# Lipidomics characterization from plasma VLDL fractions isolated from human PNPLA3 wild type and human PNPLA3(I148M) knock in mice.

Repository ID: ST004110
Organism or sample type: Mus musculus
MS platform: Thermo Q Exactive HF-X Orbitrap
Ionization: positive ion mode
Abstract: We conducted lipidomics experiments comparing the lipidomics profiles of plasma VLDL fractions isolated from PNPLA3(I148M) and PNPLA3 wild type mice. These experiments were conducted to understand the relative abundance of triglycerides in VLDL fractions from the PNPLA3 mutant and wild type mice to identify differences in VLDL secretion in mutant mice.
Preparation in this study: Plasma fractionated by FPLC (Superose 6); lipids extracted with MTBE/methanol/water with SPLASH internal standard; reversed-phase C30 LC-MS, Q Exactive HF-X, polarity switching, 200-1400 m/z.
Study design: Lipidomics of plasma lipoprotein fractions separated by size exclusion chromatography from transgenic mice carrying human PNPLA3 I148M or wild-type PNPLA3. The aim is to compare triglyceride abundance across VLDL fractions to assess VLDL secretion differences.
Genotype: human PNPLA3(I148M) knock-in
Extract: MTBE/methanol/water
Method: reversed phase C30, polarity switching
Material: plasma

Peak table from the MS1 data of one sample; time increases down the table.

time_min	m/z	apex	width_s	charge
2.60	503.378	1.7e5	13	-
2.64	502.374	5.3e5	12	-
2.66	414.322	4.9e5	12	1
2.66	442.000	1.2e5	260	-
2.67	310.274	1.7e5	12	-
2.70	316.264	3.5e5	9	1
2.70	370.295	2.4e5	12	1
2.70	375.251	1.6e5	11	-
2.70	266.284	1.5e5	21	-
2.70	369.261	1.4e5	11	-
2.72	275.237	2.6e5	11	1
2.73	315.230	4.4e5	11	-
2.79	228.232	3.4e5	10	-
2.87	284.331	2.4e5	10	1
2.94	503.479	2.5e5	10	1
2.96	286.310	3.2e5	9	1
3.01	619.445	2.1e5	17	1
3.06	311.256	2.1e5	41	-
3.12	306.300	1.1e5	27	-
3.15	242.284	2.0e5	8	-
3.16	415.426	4.9e5	11	1
3.18	312.326	3.1e5	9	1
3.33	529.362	1.5e5	10	-
3.34	551.382	5.0e5	9	1
3.34	285.298	3.9e5	166	-
3.34	469.314	3.9e5	10	1
3.36	286.310	1.8e5	14	-
3.36	652.418	1.5e5	11	1
3.36	380.947	1.4e5	269	-
3.37	268.300	4.6e5	7	1
3.39	242.248	2.0e5	9	-
3.40	448.338	1.2e5	61	2
3.43	632.474	1.3e5	7	-
3.47	297.240	2.7e5	11	-
3.47	292.285	1.4e5	9	-
3.49	588.448	2.7e5	8	1
3.52	486.346	1.1e5	9	-
3.55	415.426	4.8e5	13	1
3.57	425.288	3.4e5	13	1
3.57	420.332	3.3e5	13	1
